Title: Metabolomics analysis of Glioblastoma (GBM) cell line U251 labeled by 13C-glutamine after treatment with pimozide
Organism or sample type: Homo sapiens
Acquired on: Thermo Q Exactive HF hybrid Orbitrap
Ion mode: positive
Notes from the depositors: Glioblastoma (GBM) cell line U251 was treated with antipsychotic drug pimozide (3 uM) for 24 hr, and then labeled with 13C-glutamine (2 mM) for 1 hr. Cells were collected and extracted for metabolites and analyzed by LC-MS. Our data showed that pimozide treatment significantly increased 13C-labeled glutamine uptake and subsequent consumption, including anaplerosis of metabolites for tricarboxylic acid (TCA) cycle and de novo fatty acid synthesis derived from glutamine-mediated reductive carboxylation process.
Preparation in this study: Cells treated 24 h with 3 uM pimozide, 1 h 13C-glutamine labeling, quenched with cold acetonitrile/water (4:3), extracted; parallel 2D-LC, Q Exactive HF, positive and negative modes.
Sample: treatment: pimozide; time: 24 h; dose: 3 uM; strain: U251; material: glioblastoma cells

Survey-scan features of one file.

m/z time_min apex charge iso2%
84.055 1.44 3.2e5 - -
84.055 1.45 3.3e5 - -
84.044 1.45 2.3e5 - -
84.055 1.47 3.2e5 - -
84.055 1.48 3.2e5 - -
161.082 1.52 1.4e6 1 -
94.052 1.52 1.2e6 1 -
126.066 1.52 9.5e5 1 -
107.060 1.52 8.2e5 1 -
149.082 1.52 6.6e5 1 -
124.087 1.52 2.8e5 1 -
140.058 1.52 2.7e5 - -
98.047 1.52 2.7e5 1 -
67.029 1.52 2.1e5 - -
93.045 1.52 2.1e5 - -
95.060 1.52 2.0e5 1 -
120.055 1.52 6.2e5 1 5
68.049 1.52 1.0e6 1 -
111.020 1.53 7.5e5 - -
97.028 1.53 4.6e5 - -
133.926 1.53 1.2e6 - -
111.968 1.53 8.4e5 - -
223.988 1.53 7.8e5 - -
141.958 1.53 7.6e5 - -
92.033 1.53 6.9e5 - -
235.988 1.53 6.5e5 - -
77.999 1.53 5.4e5 - -
119.013 1.53 5.3e5 - -
126.972 1.53 4.2e5 - -
90.903 1.53 3.4e5 - -
112.112 1.53 3.0e5 - -
199.001 1.53 2.8e5 - -
129.934 1.53 2.8e5 - -
214.988 1.53 2.7e5 - -
149.988 1.53 2.6e5 - -
99.014 1.53 1.5e6 - -
277.103 1.53 1.4e6 - -
216.030 1.53 1.4e6 - -
97.514 1.53 1.3e6 - -
174.953 1.53 1.0e6 - -
232.984 1.53 9.4e5 - -
176.037 1.53 8.8e5 - -
109.101 1.53 7.6e5 - -
189.123 1.53 7.3e5 - -
160.021 1.53 7.2e5 - -
173.985 1.53 7.0e5 - -
149.940 1.53 6.6e5 - -
134.045 1.53 5.3e5 - -
89.023 1.53 5.2e5 - -
348.069 1.53 4.4e5 - -
199.032 1.53 4.3e5 - -
203.053 1.53 4.0e5 - -
167.104 1.53 3.9e5 - -
177.050 1.53 3.6e5 - -
193.100 1.53 3.4e5 - -
299.084 1.53 3.4e5 - -
175.059 1.53 3.4e5 - -
96.009 1.53 3.1e5 - -
176.092 1.53 2.9e5 - -
320.108 1.53 2.8e5 - -
144.138 1.53 2.8e5 - -
145.108 1.53 2.7e5 - -
227.979 1.53 2.6e5 - -
105.520 1.53 2.5e5 - -
181.064 1.53 2.4e5 - -
259.092 1.53 2.3e5 - -
268.104 1.53 2.0e5 - -
238.012 1.53 2.0e5 - -
170.961 1.53 2.0e5 - -
88.058 1.53 1.4e6 - -
194.966 1.53 1.2e6 - -
339.008 1.53 1.2e6 - -
198.980 1.53 1.1e6 - -
156.076 1.53 8.8e5 - -
332.094 1.53 7.6e5 1 -
192.097 1.53 7.1e5 - -
144.065 1.53 7.1e5 - -
133.561 1.53 6.8e5 - -
334.995 1.53 6.4e5 - -
343.022 1.53 6.1e5 - -
119.080 1.53 5.6e5 - -
251.185 1.53 4.5e5 - -
131.081 1.53 3.6e5 - -
342.019 1.53 3.6e5 - -
356.977 1.53 3.3e5 - -
83.049 1.53 3.2e5 - -
365.003 1.53 3.0e5 - -
134.057 1.53 2.6e5 - -
148.003 1.53 2.5e5 - -
354.982 1.53 2.5e5 - -
107.517 1.53 2.4e5 - -
184.058 1.53 2.3e5 - -
336.047 1.53 2.3e5 - -
213.109 1.53 2.1e5 - -
205.082 1.53 2.1e5 - -
359.987 1.53 2.0e5 - -
171.099 1.53 2.0e5 - -
277.088 1.53 1.9e5 - -
127.111 1.53 1.9e5 - -
151.070 1.54 8.5e5 - -
267.106 1.54 8.3e5 - -
74.096 1.54 8.1e5 - -
146.165 1.54 8.1e5 - -
74.078 1.54 5.9e5 - -
360.991 1.54 5.7e5 - -
173.078 1.54 5.0e5 - -
147.113 1.54 4.4e5 - -
338.006 1.54 3.7e5 - -
154.990 1.54 3.6e5 - -
110.071 1.54 3.6e5 - -
551.966 1.54 3.4e5 - -
311.091 1.54 3.2e5 - -
148.709 1.54 2.8e5 - -
214.051 1.54 2.3e5 - -
158.153 1.54 2.3e5 - -
298.951 1.54 2.3e5 - -
527.157 1.54 2.2e5 - -
140.068 1.54 2.1e5 - -
302.964 1.54 2.1e5 - -
151.637 1.54 1.9e5 - -
337.002 1.54 1.9e5 - -
174.075 1.54 1.3e6 - -
133.074 1.54 1.1e6 - -
178.071 1.54 1.0e6 - -
200.974 1.54 7.4e5 - -
204.988 1.54 6.5e5 - -
76.039 1.54 6.3e5 - -
217.105 1.54 2.4e5 - -
204.086 1.54 2.3e5 - -
263.146 1.54 2.0e5 - -
441.296 1.54 1.9e5 - -
175.108 1.54 1.9e5 - -
216.948 1.54 1.8e5 - -
71.029 1.54 2.6e5 - -
299.013 1.54 1.9e5 - -
82.537 1.54 1.3e6 - -
90.055 1.54 1.3e6 - -
213.146 1.54 8.4e5 - -
137.071 1.54 7.7e5 - -
106.068 1.54 4.0e5 - -
147.076 1.54 3.6e5 - -
91.542 1.54 2.7e5 - -
295.995 1.54 2.1e5 - -
166.053 1.54 2.1e5 - -
274.014 1.54 2.1e5 - -
262.946 1.54 2.0e5 - -
134.027 1.55 8.8e5 - -
310.113 1.55 8.7e5 - -
126.022 1.55 6.2e5 - -
148.112 1.55 6.0e5 - -
154.058 1.55 5.0e5 - -
186.019 1.55 3.7e5 - -
274.092 1.55 2.3e5 - -
83.536 1.55 2.2e5 - -
258.933 1.55 1.9e5 - -
357.249 1.55 1.1e6 - -
208.001 1.55 3.2e5 - -
122.027 1.55 2.2e5 - -
104.992 1.55 2.1e5 - -
82.014 1.55 2.0e5 - -
163.079 1.55 1.8e5 - -
148.096 1.55 4.3e5 - -
210.098 1.55 2.3e5 - -
173.071 1.55 5.8e5 - -
647.108 1.55 2.8e5 - -
362.014 1.56 6.7e5 - -
83.038 1.56 1.8e5 - -
64.016 1.56 9.7e5 - -
144.047 1.56 8.6e5 - -
110.020 1.56 7.9e5 - -
350.011 1.56 5.9e5 - -
276.155 1.56 4.9e5 - -
630.068 1.56 4.4e5 - -
425.981 1.56 4.0e5 - -
383.996 1.56 3.2e5 - -
236.998 1.56 2.5e5 - -
94.045 1.56 2.2e5 - -
413.954 1.56 2.1e5 - -
92.037 1.56 2.0e5 - -
151.090 1.56 3.0e5 - -
440.096 1.56 2.6e5 - -
652.049 1.56 2.2e5 - -
99.044 1.56 2.0e5 - -
344.003 1.56 1.9e5 - -
185.116 1.56 1.9e5 - -
197.053 1.56 1.8e5 - -
246.108 1.56 3.3e5 - -
217.118 1.57 7.2e5 - -
343.233 1.57 8.7e5 - -
608.088 1.57 5.6e5 - -
105.110 1.57 3.8e5 - -
157.060 1.57 3.7e5 - -
419.314 1.57 2.9e5 - -
288.228 1.57 2.3e5 - -
509.005 1.57 2.1e5 - -
487.974 1.57 3.1e5 - -
292.102 1.57 2.3e5 - -
481.955 1.57 2.2e5 - -
133.047 1.57 1.9e5 - -
357.045 1.57 8.5e5 1 -
234.997 1.57 7.4e5 - -
108.055 1.57 6.0e5 - -
153.099 1.57 6.0e5 - -
465.992 1.57 4.8e5 - -
240.109 1.57 3.9e5 - -
132.115 1.57 3.0e5 - -
172.097 1.57 2.7e5 - -
262.090 1.57 2.7e5 - -
415.003 1.57 2.7e5 - -
257.074 1.57 2.2e5 - -
165.051 1.57 1.9e5 - -
493.982 1.58 9.9e5 1 -
72.081 1.58 4.9e5 - -
235.092 1.58 2.5e5 - -
81.045 1.58 1.9e5 - -
125.071 1.58 3.0e5 - -
358.252 1.58 2.2e5 - -
362.984 1.58 2.1e5 - -
82.945 1.58 1.0e6 - -
529.984 1.58 9.1e5 - -
175.119 1.58 8.8e5 - -
194.117 1.58 7.3e5 - -
156.138 1.58 7.0e5 - -
84.044 1.58 4.7e5 - -
74.060 1.58 6.2e5 - -
137.597 1.58 4.3e5 - -
260.171 1.58 2.2e5 - -
341.002 1.58 1.9e5 - -
143.081 1.59 3.9e5 - -
259.113 1.59 3.2e5 - -
274.187 1.59 1.2e6 1 -
142.948 1.59 1.1e6 - -
202.070 1.59 7.2e5 - -
172.120 1.59 5.0e5 - -
180.088 1.59 4.4e5 - -
237.996 1.59 1.8e5 - -
135.101 1.59 1.3e6 1 -
182.056 1.59 1.1e6 1 -
320.108 1.59 6.2e5 - -
104.070 1.59 3.6e5 - -
80.049 1.59 3.1e5 - -
311.146 1.59 7.3e5 - -
328.111 1.59 6.2e5 - -
191.164 1.59 3.6e5 - -
232.129 1.59 2.9e5 - -
342.090 1.59 2.3e5 - -
99.055 1.59 2.1e5 - -
333.127 1.59 2.0e5 - -
350.093 1.59 1.9e5 - -
473.119 1.60 6.4e5 1 -
178.108 1.60 6.2e5 - -
158.964 1.60 2.8e5 - -
138.906 1.60 2.6e5 - -
140.903 1.60 2.1e5 - -
148.042 1.60 3.4e5 - -
197.041 1.60 3.7e5 - -
171.063 1.60 2.5e5 - -
98.919 1.60 2.1e5 - -
254.136 1.60 1.9e5 - -
222.112 1.60 1.3e6 1 11
164.930 1.60 6.6e5 - -
196.865 1.60 1.8e5 - -
378.113 1.61 4.7e5 1 -
400.095 1.61 1.9e5 - -
241.079 1.61 1.3e6 1 -
82.945 1.61 1.1e6 - -
263.061 1.61 4.4e5 - -
196.057 1.61 4.3e5 - -
285.043 1.61 1.8e5 - -
96.922 1.61 5.5e5 - -
232.154 1.61 2.1e5 - -
216.922 1.61 3.2e5 - -
116.107 1.61 2.4e5 - -
226.951 1.61 2.3e5 - -
97.039 1.61 2.1e5 - -
165.113 1.61 1.3e6 1 -
98.096 1.61 2.1e5 - -
529.014 1.61 2.0e5 - -
333.176 1.62 4.7e5 1 -
212.139 1.62 2.8e5 - -
88.075 1.62 2.7e5 - -
175.053 1.62 2.2e5 - -
359.155 1.62 2.1e5 - -
317.192 1.62 1.8e5 - -
546.982 1.62 1.8e5 - -
560.077 1.62 1.8e5 - -
254.124 1.62 1.5e6 - -
249.107 1.62 1.3e6 1 -
203.113 1.62 5.1e5 - -
278.694 1.62 4.2e5 - -
363.187 1.62 4.1e5 - -
276.105 1.62 4.0e5 - -
271.089 1.62 4.0e5 - -
250.085 1.62 2.7e5 - -
176.103 1.62 2.6e5 - -
169.086 1.62 1.9e5 - -
96.044 1.62 1.2e6 - -
207.998 1.62 5.9e5 - -
532.187 1.62 5.2e5 - -
69.045 1.62 4.7e5 - -
251.980 1.62 3.8e5 - -
307.940 1.62 2.7e5 - -
260.012 1.62 2.5e5 - -
311.982 1.62 2.1e5 - -
88.039 1.62 1.9e5 - -
265.957 1.62 1.9e5 - -
361.057 1.63 4.8e5 - -
554.167 1.63 2.0e5 - -
106.050 1.63 1.4e6 - -
249.983 1.63 1.0e6 - -
86.060 1.63 3.6e5 - -
339.076 1.63 3.2e5 - -
104.744 1.63 2.6e5 - -
156.070 1.63 1.3e6 - -
140.053 1.63 9.7e5 - -
292.134 1.63 6.9e5 - -
310.683 1.63 1.9e5 - -
200.089 1.63 6.4e5 - -
139.045 1.63 3.8e5 - -
102.127 1.63 3.7e5 - -
77.158 1.63 3.3e5 - -
567.961 1.64 5.6e5 - -
87.044 1.64 5.4e5 - -
60.081 1.64 5.3e5 - -
77.409 1.64 3.0e5 - -
276.118 1.64 2.9e5 - -
99.026 1.64 2.5e5 - -
545.980 1.64 1.3e6 - -
257.978 1.64 6.3e5 - -
83.060 1.64 5.6e5 - -
171.149 1.64 4.2e5 - -
216.631 1.64 3.7e5 - -
94.065 1.64 3.4e5 - -
315.936 1.64 2.6e5 - -
129.102 1.64 6.9e5 - -
273.090 1.64 6.2e5 - -
144.125 1.64 5.0e5 - -
233.101 1.64 4.7e5 - -
143.081 1.64 4.4e5 - -
110.071 1.64 4.3e5 - -
358.226 1.64 4.2e5 - -
250.093 1.64 3.9e5 - -
628.062 1.64 3.4e5 - -
174.087 1.64 3.2e5 - -
280.091 1.64 3.1e5 - -
250.079 1.64 2.8e5 - -
378.113 1.64 2.6e5 - -
179.617 1.64 2.6e5 - -
217.118 1.64 9.5e5 - -
196.009 1.64 8.6e5 - -
238.012 1.64 6.6e5 - -
606.083 1.64 6.3e5 - -
201.160 1.64 6.2e5 - -
251.099 1.64 3.1e5 - -
299.084 1.65 1.1e6 - -
260.196 1.65 8.5e5 - -
216.030 1.65 5.8e5 - -
304.101 1.65 4.8e5 - -
325.042 1.65 4.6e5 - -
282.048 1.65 7.6e5 - -
162.076 1.65 7.6e5 - -
466.012 1.65 7.2e5 - -
227.064 1.65 6.7e5 - -
218.102 1.65 5.5e5 - -
472.202 1.65 5.4e5 - -
322.161 1.65 4.3e5 - -
347.024 1.65 3.9e5 - -
220.019 1.65 1.2e6 - -
250.129 1.65 1.2e6 - -
158.027 1.65 9.5e5 - -
73.078 1.65 8.5e5 - -
292.150 1.65 6.1e5 - -
144.102 1.65 5.9e5 - -
637.135 1.65 5.6e5 - -
205.082 1.65 5.6e5 - -
334.124 1.65 4.9e5 - -
81.017 1.65 3.5e5 - -
377.202 1.65 2.8e5 - -
233.113 1.65 1.5e6 - -
263.087 1.65 1.3e6 - -
231.097 1.65 1.3e6 - -
134.045 1.65 1.2e6 - -
233.077 1.65 1.2e6 - -
164.037 1.65 1.1e6 - -
351.096 1.65 9.7e5 - -
285.069 1.65 9.5e5 - -
283.001 1.65 9.3e5 - -
350.155 1.65 8.3e5 - -
145.097 1.65 8.2e5 - -
356.112 1.65 8.2e5 - -
392.129 1.65 8.0e5 - -
217.129 1.65 7.8e5 - -
262.176 1.65 7.7e5 - -
163.042 1.65 7.5e5 - -
442.120 1.65 6.7e5 - -
124.039 1.65 4.3e5 - -
348.138 1.65 4.1e5 - -
246.144 1.65 3.6e5 - -
350.180 1.65 3.4e5 - -
152.070 1.65 3.3e5 - -
